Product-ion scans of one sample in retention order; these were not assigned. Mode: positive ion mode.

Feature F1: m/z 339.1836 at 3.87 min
m/e	95.016	105.039	107.055	119.056	133.074	145.077	147.092	149.073	155.061	157.075	159.093	171.093	227.157	339.182
Int.	7	13	10	11	7	8	10	7	7	6	11	12	6	100

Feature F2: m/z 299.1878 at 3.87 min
m/e	105.039	107.056	119.057	121.073	131.059	133.075	145.076	147.092	157.078	159.093	161.072	169.080	171.094	183.094
Int.	58	39	85	39	48	64	100	47	60	78	58	51	45	43

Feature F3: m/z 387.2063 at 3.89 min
m/e	124.993	125.997	285.169	286.172	327.181	355.177	385.195	387.206
Int.	17	1	75	11	4	1	2	100

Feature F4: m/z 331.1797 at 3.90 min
m/e	93.038	105.040	107.055	119.057	133.075	135.054	145.076	147.093	159.094	161.073	163.052	165.068	177.068	183.095
Int.	60	99	100	96	82	79	62	61	94	61	71	69	86	72

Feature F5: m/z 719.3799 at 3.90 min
m/e	285.170	353.163	355.176	356.181	357.194	359.211	371.175	371.210	372.215	373.191	375.240	387.206	388.212	401.221
Int.	20	7	15	7	37	7	21	38	9	11	7	100	20	9

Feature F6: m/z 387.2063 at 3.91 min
m/e	119.058	124.993	125.996	197.110	285.169	286.173	287.176	303.179	327.181	385.154	385.188	387.206
Int.	1	23	2	1	82	13	2	1	4	1	2	100

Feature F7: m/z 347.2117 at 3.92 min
m/e	105.039	107.056	119.057	131.058	143.062	145.075	147.091	159.093	161.073	169.077	171.095	173.076	173.109	183.096
Int.	77	43	52	58	46	76	41	100	57	43	41	43	52	53

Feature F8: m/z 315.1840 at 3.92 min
m/e	105.040	107.056	119.057	131.059	133.074	143.059	145.075	149.071	157.077	159.093	161.072	171.095	175.090	177.069
Int.	88	66	100	68	84	63	78	70	79	62	68	57	57	92

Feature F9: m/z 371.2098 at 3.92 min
m/e	147.092	149.072	159.097	161.072	245.059	247.914	283.151	325.165	327.149	339.145	343.175	353.163	369.194	371.210
Int.	10	8	6	6	6	7	6	6	6	8	14	11	9	100

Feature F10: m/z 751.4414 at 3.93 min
m/e	285.167	341.197	357.196	371.175	373.187	375.243	385.193	387.206	388.211	389.219	401.221	403.202	403.234	405.180
Int.	17	8	8	9	6	10	11	100	26	11	22	11	10	7

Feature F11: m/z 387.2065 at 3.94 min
m/e	119.059	124.994	157.077	161.109	165.000	285.170	286.171	287.113	327.188	355.178	371.182	385.187	385.222	387.206
Int.	5	25	5	6	5	55	9	7	11	4	7	18	9	100

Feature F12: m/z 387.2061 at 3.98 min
m/e	119.055	124.995	171.093	257.136	285.170	287.114	315.144	341.158	343.178	355.182	355.212	356.212	385.191	387.206
Int.	9	6	7	14	25	23	17	6	6	9	18	6	25	100

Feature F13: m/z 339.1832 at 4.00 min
m/e	105.039	107.054	119.057	121.072	131.058	133.074	137.032	143.060	145.077	159.096	161.071	163.092	225.144	339.183
Int.	13	13	13	12	9	16	9	12	16	9	10	9	12	100

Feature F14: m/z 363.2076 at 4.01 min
m/e	93.038	105.040	107.056	119.056	121.072	131.060	133.074	145.075	147.091	157.077	159.094	168.080	173.110	183.097
Int.	37	52	55	72	43	52	100	53	54	51	50	41	48	39

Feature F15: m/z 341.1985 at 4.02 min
m/e	91.021	105.041	131.059	133.074	135.092	143.061	149.105	169.077	171.095	175.128	197.113	225.143	339.183	341.198
Int.	2	4	2	3	2	2	2	2	3	2	2	2	11	100

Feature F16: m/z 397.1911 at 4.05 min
m/e	105.039	131.059	133.074	145.078	157.075	159.094	181.082	337.167	338.172	339.182	341.198	355.177	357.191	397.190
Int.	3	2	2	2	2	3	2	20	4	8	2	5	4	100

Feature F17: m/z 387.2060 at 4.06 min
m/e	93.037	124.993	143.061	157.075	159.091	161.074	285.168	286.172	299.115	315.176	327.181	341.169	385.207	387.207
Int.	2	19	2	2	2	2	88	13	3	3	3	2	3	100

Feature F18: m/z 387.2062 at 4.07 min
m/e	105.039	107.053	123.053	124.994	131.057	133.072	147.053	171.095	285.169	286.173	327.183	385.192	385.226	387.206
Int.	1	2	1	24	1	2	1	2	96	15	4	2	2	100

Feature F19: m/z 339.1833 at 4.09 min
m/e	93.039	105.040	107.055	119.056	121.073	131.059	133.074	157.079	180.077	189.083	322.194	323.158	325.204	339.181
Int.	21	24	31	24	24	23	18	23	100	47	23	19	19	74

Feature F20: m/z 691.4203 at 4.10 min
m/e	341.198	343.214	344.218	345.223	357.194	371.211	372.214	373.224
Int.	2	100	21	3	1	19	5	2

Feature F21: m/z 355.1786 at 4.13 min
m/e	79.020	105.039	119.058	133.074	145.076	147.091	149.071	157.079	177.069	327.152	337.165	339.179	353.162	355.178
Int.	3	4	5	3	5	4	3	5	6	4	6	4	5	100

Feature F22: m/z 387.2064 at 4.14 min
m/e	124.993	133.074	203.085	273.129	285.169	286.173	311.183	327.181	355.178	357.191	369.198	370.202	385.189	387.206
Int.	12	4	8	9	43	8	5	4	13	4	3	13	21	100

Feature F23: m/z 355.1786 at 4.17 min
m/e	105.041	119.060	133.075	142.976	143.059	147.055	155.014	159.092	165.002	175.127	187.090	215.041	311.152	355.177
Int.	10	10	8	9	12	10	8	8	8	9	10	9	7	100

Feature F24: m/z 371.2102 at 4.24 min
m/e	107.054	121.074	143.061	159.094	161.110	173.072	217.103	283.154	287.149	289.126	355.180	369.154	369.195	371.210
Int.	2	2	2	2	2	3	4	7	3	2	7	2	28	100

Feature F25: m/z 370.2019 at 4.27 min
m/e	91.021	107.055	119.057	121.073	159.093	161.074	173.071	177.070	217.104	227.162	247.914	283.154	355.179	370.197
Int.	28	25	39	34	37	31	38	24	40	26	24	68	62	100

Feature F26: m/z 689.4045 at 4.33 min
m/e	256.090	339.182	341.199	342.200	355.179	356.183	357.194	358.196	359.208	369.195	371.176	371.212	372.213	373.190
Int.	5	7	29	8	100	26	45	9	7	5	8	17	6	20

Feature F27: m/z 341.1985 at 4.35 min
m/e	105.040	107.056	119.057	131.059	133.077	145.076	157.079	159.095	161.072	169.081	183.097	323.185	339.183	341.198
Int.	2	3	4	4	3	3	4	2	3	2	3	2	7	100

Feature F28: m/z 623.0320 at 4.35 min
m/e	289.930	331.943	351.951	393.963	413.971	415.967	455.983	457.980	475.990	477.985	540.004	541.006	558.015	623.032
Int.	4	10	6	15	10	10	15	5	16	30	78	9	25	100

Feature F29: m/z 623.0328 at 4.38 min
m/e	289.930	331.943	351.950	393.963	413.969	415.967	455.983	457.977	475.990	477.985	540.004	541.007	558.014	623.032
Int.	4	7	5	14	9	10	16	4	17	28	79	8	23	100

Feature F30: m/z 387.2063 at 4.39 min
m/e	203.086	271.116	275.111	283.151	327.182	341.163	342.166	355.178	356.183	369.195	370.200	385.192	385.227	387.205
Int.	4	9	6	8	9	100	18	34	6	7	4	9	8	15

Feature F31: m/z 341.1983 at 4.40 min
m/e	93.037	107.056	119.058	143.058	145.075	149.071	157.077	161.073	163.090	171.095	223.130	323.186	339.183	341.198
Int.	8	5	5	4	6	6	5	4	4	4	4	4	29	100

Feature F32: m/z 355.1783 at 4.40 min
m/e	105.040	110.031	111.051	121.073	131.058	145.074	147.091	160.063	213.072	231.081	323.144	325.165	353.164	355.178
Int.	2	1	1	1	2	2	2	1	2	1	2	2	3	100

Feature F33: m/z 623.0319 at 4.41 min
m/e	289.930	331.943	351.951	393.963	413.971	415.965	455.983	457.978	475.989	477.985	540.004	541.007	558.015	623.031
Int.	5	7	6	17	10	10	16	4	17	31	83	8	25	100

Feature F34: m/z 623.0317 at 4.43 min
m/e	289.930	331.944	351.952	393.963	413.971	415.966	455.982	457.980	475.990	477.985	540.004	541.006	558.015	623.032
Int.	4	7	5	17	9	10	13	4	17	28	76	8	23	100

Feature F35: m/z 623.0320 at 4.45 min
m/e	289.931	331.944	351.951	393.963	413.972	415.966	455.982	457.978	475.990	477.985	540.004	541.008	558.015	623.032
Int.	5	10	7	17	13	11	18	6	19	31	88	10	30	100

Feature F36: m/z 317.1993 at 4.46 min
m/e	93.038	105.040	107.056	119.057	121.073	131.058	133.075	145.075	149.071	157.077	159.093	161.073	171.094	175.090
Int.	80	89	84	89	75	79	93	76	72	70	100	70	73	61

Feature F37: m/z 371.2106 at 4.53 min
m/e	107.055	119.055	131.058	133.076	135.054	149.070	157.080	169.079	171.094	213.150	268.250	297.970	369.194	371.209
Int.	4	3	3	5	5	3	3	4	5	3	8	3	35	100

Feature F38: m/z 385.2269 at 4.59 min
m/e	107.055	159.094	189.069	219.080	275.111	283.152	325.203	327.182	341.198	342.202	355.178	369.194	370.202	385.227
Int.	6	4	4	5	8	10	7	31	100	13	5	7	8	5

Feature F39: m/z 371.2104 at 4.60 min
m/e	93.038	105.040	107.056	119.056	157.075	159.093	171.095	195.094	311.187	327.180	341.194	342.204	369.195	371.209
Int.	2	1	3	2	2	3	2	1	2	1	4	2	67	100

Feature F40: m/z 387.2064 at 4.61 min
m/e	189.068	219.079	275.112	283.153	287.148	327.182	328.186	341.198	342.202	355.179	369.196	370.202	385.226	387.206
Int.	5	6	11	15	8	32	5	100	20	9	8	10	10	8

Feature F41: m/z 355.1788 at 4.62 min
m/e	91.021	93.036	105.039	119.056	131.057	157.078	159.092	175.127	187.016	201.068	313.173	331.183	353.162	355.178
Int.	16	11	21	12	11	13	12	11	49	15	15	23	39	100

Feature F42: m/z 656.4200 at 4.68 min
m/e	280.253	297.207	323.185	325.205	327.217	337.094	337.167	339.183	340.186	341.199	342.202	343.214	357.195	373.190
Int.	3	2	1	3	5	2	6	16	2	100	16	3	1	3

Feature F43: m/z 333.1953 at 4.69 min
m/e	107.055	109.071	137.069	149.071	165.068	166.071	175.090	177.069	189.070	191.085	203.087	205.102	217.104	283.156
Int.	6	5	14	15	100	9	7	14	14	6	35	8	5	8

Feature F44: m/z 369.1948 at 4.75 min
m/e	81.037	93.037	95.056	105.040	107.055	133.075	145.074	147.094	157.079	165.001	185.111	187.086	367.177	369.194
Int.	6	8	5	7	6	6	8	5	6	5	5	5	9	100

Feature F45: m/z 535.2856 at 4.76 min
m/e	159.093	299.184	329.167	352.253	355.147	373.160	374.162	391.173	412.279	414.237	476.278	533.270	533.343	535.286
Int.	4	5	10	11	16	34	8	15	5	5	8	5	18	100

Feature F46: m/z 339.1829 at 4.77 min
m/e	81.036	93.038	105.040	109.071	121.075	133.074	145.077	159.093	171.093	173.109	223.045	241.057	330.174	339.183
Int.	2	1	2	1	1	2	1	1	1	1	1	1	1	100

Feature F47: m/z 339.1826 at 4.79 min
m/e	81.037	91.021	95.051	105.040	119.057	133.075	135.091	145.076	157.077	159.093	175.088	203.089	331.188	339.183
Int.	2	1	1	2	2	1	1	2	1	2	2	1	2	100

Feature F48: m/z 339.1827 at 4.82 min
m/e	79.019	81.034	95.054	105.039	107.055	119.057	121.074	133.073	143.058	156.065	159.092	171.092	293.095	339.183
Int.	1	1	1	1	1	1	1	1	1	1	1	1	1	100

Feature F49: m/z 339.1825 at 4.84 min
m/e	79.020	81.036	105.040	133.072	145.078	293.093	339.183
Int.	1	1	1	1	1	1	100

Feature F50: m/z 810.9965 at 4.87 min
m/e	299.188	337.182	373.161	391.172	494.283	494.784	495.290	495.792	503.289	652.389	652.892	653.392	653.895	671.364
Int.	19	31	31	19	47	32	52	27	24	100	91	48	18	27

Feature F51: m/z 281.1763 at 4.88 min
m/e	133.074	149.071	169.079	182.088	183.096	195.097	197.111	211.093	221.114	225.110	239.128	251.126	253.181	281.176
Int.	30	30	54	30	50	33	55	34	34	48	41	33	41	100

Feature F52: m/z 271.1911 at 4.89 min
m/e	93.038	105.039	119.057	131.059	143.059	145.076	157.077	159.093	171.093	173.110	185.111	186.200	213.146	271.192
Int.	41	49	69	38	40	54	67	70	53	43	39	100	58	46

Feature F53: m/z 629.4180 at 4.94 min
m/e	133.075	147.091	281.177	299.188	311.186	312.190	313.202	314.206	315.205	317.199	339.183	341.200
Int.	1	1	1	3	48	10	100	20	2	3	3	4

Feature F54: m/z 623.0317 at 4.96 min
m/e	311.187	331.943	351.950	393.963	413.970	415.966	455.982	457.978	475.989	477.985	540.004	541.008	558.015	623.032
Int.	8	8	6	17	9	9	13	5	17	28	79	7	26	100

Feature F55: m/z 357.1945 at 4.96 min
m/e	95.055	105.039	119.056	131.057	157.077	159.094	161.075	169.078	299.188	325.206	326.210	355.175	355.212	357.195
Int.	25	33	23	30	36	22	36	25	22	52	22	55	26	100

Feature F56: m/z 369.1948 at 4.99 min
m/e	81.036	95.054	105.039	107.056	119.056	131.059	133.074	135.052	171.068	225.143	241.059	277.092	323.155	369.194
Int.	1	1	1	2	1	1	2	1	1	1	1	1	1	100

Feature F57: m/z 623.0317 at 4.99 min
m/e	269.922	331.944	351.951	393.963	413.970	415.965	455.983	457.978	475.989	477.985	540.004	541.007	558.014	623.032
Int.	4	7	6	17	12	10	16	5	16	32	78	9	26	100

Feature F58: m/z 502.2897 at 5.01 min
m/e	81.036	91.022	93.039	95.054	105.040	119.057	121.072	129.028	131.059	133.074	203.160	330.269	361.265	362.269
Int.	10	16	13	14	13	22	12	20	13	15	17	14	100	27

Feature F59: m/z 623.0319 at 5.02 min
m/e	289.930	331.943	351.951	393.964	413.970	415.966	455.983	457.979	475.990	477.985	540.004	541.007	558.015	623.032
Int.	5	9	7	18	11	10	15	6	16	33	81	10	27	100

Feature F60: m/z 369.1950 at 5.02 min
m/e	93.037	109.074	119.057	133.076	149.110	151.086	157.080	159.091	171.096	185.112	209.115	357.164	359.178	369.195
Int.	5	2	4	5	3	3	3	4	3	2	3	2	4	100

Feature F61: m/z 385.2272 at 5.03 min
m/e	93.037	105.039	107.055	119.056	131.059	133.074	145.075	147.092	159.094	171.095	325.203	326.205	367.218	385.227
Int.	2	3	2	2	2	3	3	2	2	2	22	4	2	100

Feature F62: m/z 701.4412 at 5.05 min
m/e	325.203	326.206	339.183	340.186	341.193	357.195	371.210	383.212	384.215	385.227	386.230	387.233
Int.	6	1	49	11	2	2	1	5	1	100	25	4

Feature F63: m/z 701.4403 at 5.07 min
m/e	325.203	339.183	340.186	341.194	357.193	371.211	372.213	383.211	384.216	385.227	386.230	387.205	388.210	389.221
Int.	7	50	11	3	2	8	2	20	4	100	24	11	2	2

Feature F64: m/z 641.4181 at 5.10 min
m/e	323.189	325.203	326.207	327.216	328.223	339.183	340.186	341.197	357.195	518.493
Int.	1	100	22	6	1	42	9	4	2	1

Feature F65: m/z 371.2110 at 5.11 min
m/e	107.056	120.949	121.074	143.059	149.068	156.070	157.079	159.096	171.098	180.078	183.098	311.186	369.195	371.210
Int.	2	1	1	1	2	1	1	1	1	1	1	2	11	100

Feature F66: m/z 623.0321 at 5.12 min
m/e	289.930	331.943	351.949	393.963	413.970	415.966	455.982	457.979	475.990	477.985	540.004	541.005	558.015	623.032
Int.	4	8	6	16	10	10	16	5	15	29	77	10	25	100

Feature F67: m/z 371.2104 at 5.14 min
m/e	93.041	98.945	109.071	119.058	123.052	131.060	133.073	147.092	157.080	161.075	225.143	327.181	369.196	371.211
Int.	2	2	1	3	1	1	2	1	2	1	1	2	28	100

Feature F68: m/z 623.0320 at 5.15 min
m/e	289.930	331.943	351.950	393.964	413.970	415.965	455.982	457.980	475.989	477.985	540.004	541.006	558.016	623.032
Int.	5	10	6	18	12	10	17	5	18	31	84	9	26	100

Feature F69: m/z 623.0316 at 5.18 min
m/e	289.931	331.944	351.950	393.964	413.970	415.966	455.983	457.979	475.990	477.985	540.004	541.006	558.015	623.032
Int.	4	7	6	15	11	9	14	4	16	30	77	8	26	100

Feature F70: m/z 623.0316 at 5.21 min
m/e	289.932	331.943	351.951	393.963	413.971	415.966	455.983	457.979	475.990	477.984	540.003	541.006	558.015	623.031
Int.	5	8	5	15	11	10	15	4	15	29	78	9	26	100

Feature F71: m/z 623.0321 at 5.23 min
m/e	289.932	331.943	351.950	393.963	413.971	415.966	455.982	457.980	475.989	477.985	540.003	541.005	558.014	623.032
Int.	4	6	6	15	10	10	13	4	15	29	76	8	25	100

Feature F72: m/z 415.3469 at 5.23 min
m/e	70.029	115.057	116.041	117.044	133.071	141.039	158.056	353.200	361.310	379.326	380.317	398.319	413.221	415.343
Int.	18	100	38	6	8	7	9	10	9	9	8	5	14	7

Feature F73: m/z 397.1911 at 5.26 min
m/e	95.054	105.039	119.058	133.074	163.049	213.144	237.144	283.157	309.162	327.219	328.224	341.197	357.163	397.191
Int.	1	2	1	2	1	1	1	1	1	14	4	2	1	100

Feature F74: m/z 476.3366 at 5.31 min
m/e	147.092	159.093	161.108	269.212	306.198	306.700	325.173	326.177	343.185	344.188	361.196	362.198	379.206	416.252
Int.	9	7	9	12	19	7	43	8	100	25	54	12	8	10

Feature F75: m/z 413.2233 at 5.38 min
m/e	105.039	119.059	121.074	133.075	145.077	157.076	159.093	169.079	173.111	197.111	225.148	353.199	354.203	413.223
Int.	2	3	3	6	3	3	4	3	2	3	4	51	14	100

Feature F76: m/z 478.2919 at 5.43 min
m/e	136.047	146.984	218.134	219.140	286.200	354.267	355.270	356.275	403.245	404.251	405.250	416.252	434.235	478.292
Int.	6	7	15	5	4	78	23	4	29	17	5	4	4	100

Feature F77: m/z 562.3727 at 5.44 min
m/e	104.077	105.080	106.084	107.057	132.076	133.080	165.065	178.087	316.115	366.162	367.174	434.235	435.241	562.372
Int.	57	3	1	1	21	3	1	1	3	3	2	5	2	100

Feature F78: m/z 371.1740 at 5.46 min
m/e	107.054	131.064	145.075	157.077	159.008	169.079	227.162	229.101	299.149	300.154	343.177	369.194	371.174
Int.	1	1	1	1	1	1	1	1	11	2	1	5	100

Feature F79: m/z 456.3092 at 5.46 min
m/e	95.054	109.071	123.089	135.090	168.047	196.151	208.149	209.153	250.203	264.219	276.221	332.284	333.288	334.288
Int.	7	6	17	4	27	24	21	5	5	20	9	100	30	5

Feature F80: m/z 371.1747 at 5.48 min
m/e	105.039	119.056	143.060	145.076	147.094	159.094	161.073	163.093	171.093	299.149	313.204	341.167	369.196	371.174
Int.	2	3	2	2	2	2	3	2	2	7	2	2	22	100

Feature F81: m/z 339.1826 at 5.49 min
m/e	95.018	95.053	105.041	109.073	121.072	135.088	147.093	149.070	157.076	161.070	169.079	173.108	337.165	339.183
Int.	3	3	3	4	4	4	2	3	3	4	3	5	4	100

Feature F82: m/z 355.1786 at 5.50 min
m/e	95.018	107.056	109.073	119.059	129.042	133.073	135.090	137.069	171.094	173.070	249.065	297.171	298.146	355.179
Int.	9	13	9	10	13	9	9	10	9	9	8	8	13	100

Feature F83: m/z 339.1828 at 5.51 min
m/e	95.055	105.040	107.054	109.071	119.057	121.071	131.057	133.074	135.089	157.078	161.108	173.112	323.186	339.183
Int.	4	4	3	4	3	3	6	6	3	7	4	5	5	100

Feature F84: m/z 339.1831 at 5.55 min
m/e	109.072	119.058	121.073	133.072	145.075	147.093	157.075	159.094	161.072	161.110	180.077	183.096	185.112	339.183
Int.	9	15	26	15	9	11	9	12	12	9	9	12	11	100

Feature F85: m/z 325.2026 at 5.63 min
m/e	93.038	95.054	105.039	121.073	133.075	140.997	145.077	159.011	171.072	180.076	181.079	182.074	189.083	325.202
Int.	8	8	11	8	9	12	9	8	13	38	9	10	40	100

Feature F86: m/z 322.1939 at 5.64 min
m/e	93.038	105.039	107.055	121.073	133.074	159.093	161.048	170.055	171.071	180.077	189.083	198.088	275.116	322.194
Int.	5	7	6	8	5	5	8	5	27	100	62	6	6	34

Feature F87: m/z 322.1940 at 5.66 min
m/e	105.039	107.056	119.056	121.073	133.075	145.076	147.091	159.093	161.049	161.110	171.071	180.077	189.083	322.194
Int.	13	9	10	16	8	13	10	10	12	7	34	100	69	31

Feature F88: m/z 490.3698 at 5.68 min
m/e	86.064	104.076	105.080	132.075	133.078	252.130	313.262	359.180	490.370
Int.	1	54	4	19	1	1	1	1	100

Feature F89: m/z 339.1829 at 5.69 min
m/e	91.023	107.055	119.057	133.075	143.059	145.073	157.078	159.092	171.074	171.095	180.077	189.083	303.146	339.182
Int.	7	7	8	6	5	6	5	10	9	5	15	16	7	100

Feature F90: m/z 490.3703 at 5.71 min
m/e	86.064	104.077	105.080	132.075	133.078	252.128	313.263	490.370
Int.	1	62	5	22	1	1	1	100

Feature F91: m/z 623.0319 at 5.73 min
m/e	325.203	331.943	351.950	393.963	413.971	415.966	455.983	457.979	475.989	477.985	540.004	541.006	558.014	623.032
Int.	5	8	7	16	10	9	14	5	18	30	78	8	27	100

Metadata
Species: Lobophytum sp.
Mass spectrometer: maXis
This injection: material: soft coral extract
Dataset: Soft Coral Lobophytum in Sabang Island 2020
